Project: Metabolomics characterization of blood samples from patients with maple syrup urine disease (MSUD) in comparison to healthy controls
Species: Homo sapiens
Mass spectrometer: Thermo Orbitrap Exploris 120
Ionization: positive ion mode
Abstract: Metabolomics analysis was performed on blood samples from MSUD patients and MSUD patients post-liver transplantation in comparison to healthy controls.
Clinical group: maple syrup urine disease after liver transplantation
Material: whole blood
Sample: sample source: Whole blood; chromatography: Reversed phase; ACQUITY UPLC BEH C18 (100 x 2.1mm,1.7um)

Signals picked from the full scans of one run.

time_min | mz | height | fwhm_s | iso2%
0.52 | 214.0588 | 2.9e6 | 1 | 27
0.52 | 121.0721 | 2.3e6 | 2 | -
0.52 | 221.1859 | 2.1e6 | 1 | -
0.52 | 104.1072 | 4.1e7 | 1 | -
0.52 | 147.0765 | 1.5e7 | 3 | 1
0.52 | 130.0500 | 5.5e6 | 3 | -
0.52 | 279.1914 | 2.8e6 | 1 | -
0.52 | 145.0496 | 1.9e6 | 1 | -
0.52 | 119.0897 | 1.8e6 | 2 | -
0.53 | 162.1124 | 9.3e7 | 2 | 1
0.53 | 148.0604 | 2.0e7 | 2 | 1
0.53 | 176.1029 | 6.1e6 | 2 | -
0.53 | 120.0657 | 3.8e6 | 3 | -
0.53 | 134.0449 | 3.8e6 | 3 | -
0.53 | 258.1101 | 3.2e6 | 2 | -
0.53 | 325.1129 | 3.0e6 | 2 | -
0.53 | 126.0221 | 2.4e6 | 2 | -
0.53 | 98.9844 | 4.7e6 | 2 | -
0.53 | 261.0370 | 2.9e6 | 3 | 2
0.53 | 127.0391 | 2.0e6 | 3 | -
0.53 | 85.0285 | 1.7e6 | 3 | -
0.53 | 118.0864 | 4.0e7 | 2 | -
0.53 | 231.1452 | 4.2e6 | 2 | -
0.53 | 119.0898 | 2.1e6 | 3 | -
0.54 | 227.1251 | 7.5e6 | 2 | -
0.54 | 198.0972 | 2.9e6 | 3 | -
0.54 | 132.0768 | 1.5e7 | 1 | -
0.55 | 114.0664 | 2.4e7 | 3 | 19
0.55 | 322.9928 | 1.7e6 | 16 | -
0.56 | 235.0925 | 5.9e6 | 2 | -
0.56 | 249.1557 | 5.4e6 | 2 | -
0.56 | 129.0660 | 2.1e6 | 2 | -
0.57 | 132.0768 | 1.0e8 | 4 | -
0.57 | 146.1176 | 2.2e7 | 3 | -
0.57 | 331.0538 | 7.0e6 | 11 | -
0.57 | 116.0708 | 9.5e7 | 1 | -
0.57 | 346.0094 | 7.3e6 | 9 | -
0.58 | 133.0801 | 3.3e6 | 2 | -
0.58 | 424.1675 | 2.9e6 | 4 | -
0.58 | 205.1183 | 2.4e6 | 3 | -
0.58 | 70.0651 | 2.3e6 | 2 | -
0.58 | 638.1003 | 1.7e6 | 5 | -
0.59 | 293.0977 | 4.1e8 | 8 | 1
0.59 | 235.0925 | 8.2e6 | 3 | -
0.59 | 160.0604 | 2.6e6 | 4 | -
0.59 | 294.0960 | 2.6e6 | 8 | -
0.59 | 217.0819 | 1.6e7 | 4 | 1
0.60 | 98.9844 | 1.9e6 | 10 | -
0.61 | 179.1284 | 4.1e6 | 8 | -
0.61 | 203.1502 | 2.7e6 | 4 | -
0.62 | 116.0708 | 4.3e7 | 2 | -
0.62 | 230.0958 | 8.5e6 | 3 | 5
0.62 | 355.0115 | 2.6e6 | 4 | 49
0.62 | 293.0871 | 2.5e6 | 5 | -
0.62 | 249.1081 | 3.5e6 | 6 | -
0.62 | 387.1511 | 2.6e6 | 5 | -
0.62 | 293.0882 | 2.5e6 | 6 | -
0.62 | 357.2497 | 5.6e6 | 6 | -
0.62 | 160.0604 | 2.5e6 | 4 | -
0.64 | 175.1077 | 1.9e6 | 3 | -
0.65 | 235.0925 | 7.9e6 | 2 | -
0.66 | 116.0708 | 3.9e6 | 2 | -
0.66 | 235.0925 | 6.5e6 | 2 | -
0.66 | 315.0799 | 1.8e7 | 15 | -
0.66 | 473.1198 | 7.6e6 | 3 | 3
0.66 | 344.0659 | 2.0e6 | 3 | -
0.67 | 204.0979 | 2.2e6 | 3 | -
0.67 | 429.0404 | 1.8e6 | 4 | -
0.68 | 428.0367 | 1.7e7 | 4 | -
0.69 | 87.0806 | 2.2e6 | 9 | -
0.71 | 560.0792 | 3.7e6 | 4 | 5
0.71 | 266.9666 | 2.2e6 | 11 | -
0.71 | 235.0925 | 5.5e6 | 7 | -
0.74 | 87.0806 | 2.2e6 | 3 | -
0.75 | 369.2496 | 2.1e6 | 5 | -
0.75 | 185.1284 | 2.0e6 | 6 | -
0.76 | 192.0325 | 2.3e6 | 5 | -
0.76 | 277.1031 | 3.9e6 | 2 | -
0.77 | 160.1332 | 3.7e7 | 2 | -
0.77 | 87.0806 | 1.9e6 | 7 | -
0.78 | 72.0808 | 3.7e7 | 1 | -
0.79 | 72.0808 | 4.5e7 | 1 | -
0.79 | 119.0897 | 1.2e7 | 2 | -
0.79 | 161.1366 | 2.2e6 | 1 | -
0.79 | 191.0484 | 2.7e6 | 1 | 3
0.79 | 291.0973 | 2.2e6 | 2 | -
0.80 | 118.0864 | 2.2e8 | 1 | -
0.80 | 72.0808 | 5.0e7 | 1 | -
0.80 | 274.1034 | 6.9e6 | 2 | 1
0.80 | 206.1519 | 5.5e6 | 2 | -
0.80 | 695.1340 | 2.5e6 | 1 | -
0.81 | 348.0704 | 1.4e8 | 2 | 2
0.81 | 696.1180 | 1.2e7 | 2 | 5
0.81 | 119.0897 | 1.0e7 | 2 | -
0.81 | 242.5620 | 9.4e6 | 2 | -
0.81 | 466.1337 | 9.2e6 | 1 | 3
0.81 | 484.1168 | 5.4e6 | 2 | 10
0.81 | 744.0834 | 1.9e6 | 2 | -
0.81 | 148.0969 | 1.8e6 | 1 | -
0.81 | 137.0458 | 1.2e7 | 1 | -
0.81 | 372.5449 | 3.4e6 | 2 | -
0.81 | 189.1233 | 2.2e6 | 2 | -
0.81 | 202.0777 | 2.0e6 | 36 | -
0.82 | 72.0808 | 3.0e7 | 2 | -
0.82 | 130.0864 | 6.8e6 | 2 | -
0.82 | 364.0653 | 5.2e6 | 2 | -
0.82 | 242.6419 | 3.5e6 | 2 | -
0.82 | 186.1124 | 2.4e6 | 2 | -
0.82 | 349.0543 | 1.2e8 | 4 | 2
0.82 | 697.1019 | 2.4e7 | 2 | 6
0.82 | 203.1390 | 1.8e7 | 3 | 1
0.82 | 517.0829 | 5.3e6 | 3 | 4
0.83 | 118.0864 | 7.0e7 | 2 | -
0.83 | 169.0356 | 3.4e7 | 4 | 1
0.83 | 157.0972 | 4.6e6 | 3 | -
0.83 | 192.1594 | 2.1e6 | 3 | -
0.84 | 338.1016 | 2.4e6 | 4 | 6
0.84 | 204.1230 | 3.0e7 | 3 | 1
0.85 | 124.0587 | 2.4e6 | 1 | 4
0.87 | 137.0458 | 9.7e7 | 2 | -
0.87 | 123.0554 | 6.9e7 | 2 | -
0.87 | 485.0930 | 2.2e6 | 1 | -
0.88 | 137.0458 | 1.1e8 | 2 | -
0.88 | 150.0583 | 3.5e7 | 2 | 5
0.88 | 656.1386 | 5.0e6 | 2 | 4
0.88 | 273.0843 | 4.2e6 | 2 | -
0.88 | 133.0319 | 4.1e6 | 2 | 5
0.88 | 104.0531 | 1.8e6 | 2 | -
0.88 | 308.0910 | 1.1e8 | 2 | 4
0.88 | 148.0427 | 3.9e6 | 2 | 5
0.88 | 286.0969 | 2.8e6 | 2 | 5
0.88 | 200.0917 | 2.6e6 | 2 | 5
0.89 | 247.1289 | 1.9e6 | 2 | -
0.89 | 229.1547 | 2.2e7 | 2 | 1
0.90 | 378.0966 | 2.5e6 | 2 | -
0.92 | 130.0500 | 4.3e6 | 1 | -
0.93 | 274.0921 | 5.3e6 | 3 | 1
0.93 | 241.1547 | 1.1e7 | 6 | 1
0.93 | 290.1347 | 2.2e6 | 2 | -
0.93 | 130.0500 | 2.7e7 | 2 | 1
0.93 | 259.0925 | 1.9e6 | 2 | -
0.94 | 262.1285 | 2.1e7 | 2 | 1
0.95 | 90.5260 | 2.4e6 | 4 | -
0.96 | 344.0911 | 2.3e6 | 4 | 4
0.99 | 403.2327 | 2.0e6 | 63 | -
1.02 | 136.0758 | 1.8e6 | 1 | -
1.02 | 99.5124 | 1.8e6 | 8 | -
1.02 | 136.0758 | 2.9e6 | 1 | -
1.03 | 182.0811 | 7.7e7 | 3 | 1
1.03 | 165.0546 | 1.5e7 | 4 | -
1.03 | 183.0845 | 7.9e6 | 3 | -
1.05 | 326.0566 | 2.3e6 | 6 | -
1.05 | 613.1595 | 6.2e7 | 4 | 7
1.05 | 68.1292 | 3.3e6 | 2 | -
1.06 | 484.1169 | 2.0e6 | 4 | 13
1.06 | 307.0834 | 5.4e8 | 5 | -
1.07 | 130.0500 | 1.9e6 | 6 | -
1.08 | 322.0770 | 2.0e6 | 4 | -
1.09 | 202.0777 | 1.9e6 | 36 | -
1.10 | 307.0980 | 2.0e6 | 4 | -
1.11 | 315.0799 | 1.6e7 | 28 | -
1.14 | 90.5260 | 3.1e6 | 4 | -
1.16 | 165.0546 | 1.8e6 | 2 | -
1.16 | 79.0179 | 1.8e6 | 15 | -
1.16 | 86.0966 | 1.8e6 | 1 | -
1.18 | 90.5260 | 3.0e6 | 2 | -
1.18 | 86.0966 | 3.7e6 | 1 | -
1.20 | 132.1020 | 3.6e7 | 3 | -
1.20 | 205.0641 | 5.3e6 | 4 | 5
1.20 | 86.0966 | 2.4e7 | 1 | -
1.22 | 132.1019 | 1.4e8 | 2 | -
1.22 | 133.1053 | 9.5e6 | 4 | -
1.22 | 308.0856 | 2.2e6 | 6 | -
1.23 | 86.0966 | 3.0e7 | 1 | -
1.25 | 86.0966 | 2.4e7 | 4 | -
1.26 | 79.0179 | 1.9e6 | 2 | -
1.27 | 90.5260 | 2.5e6 | 4 | -
1.29 | 79.0179 | 1.8e6 | 2 | -
1.36 | 132.1019 | 1.6e8 | 2 | -
1.36 | 79.0179 | 1.8e6 | 3 | -
1.37 | 132.1019 | 1.9e8 | 2 | -
1.37 | 86.0966 | 3.6e7 | 2 | -
1.37 | 87.0999 | 1.7e6 | 4 | -
1.38 | 86.0966 | 3.5e7 | 2 | -
1.39 | 132.1019 | 1.7e8 | 3 | -
1.40 | 133.1054 | 8.6e6 | 1 | -
1.40 | 86.0966 | 2.3e7 | 3 | -
1.42 | 388.1096 | 1.8e6 | 7 | -
1.44 | 86.0966 | 1.3e7 | 1 | -
1.44 | 79.0179 | 1.7e6 | 9 | -
1.48 | 132.1020 | 5.0e7 | 2 | -
1.50 | 158.9613 | 2.3e6 | 12 | -
1.53 | 158.9613 | 1.9e6 | 2 | -
1.53 | 266.9666 | 2.1e6 | 26 | -
1.55 | 158.9613 | 2.4e6 | 1 | -
1.55 | 186.9562 | 1.7e6 | 3 | -
1.56 | 188.1155 | 7.8e7 | 1 | -
1.56 | 327.5966 | 2.0e7 | 1 | -
1.56 | 427.2245 | 4.0e6 | 1 | -
1.56 | 391.2275 | 2.2e6 | 1 | -
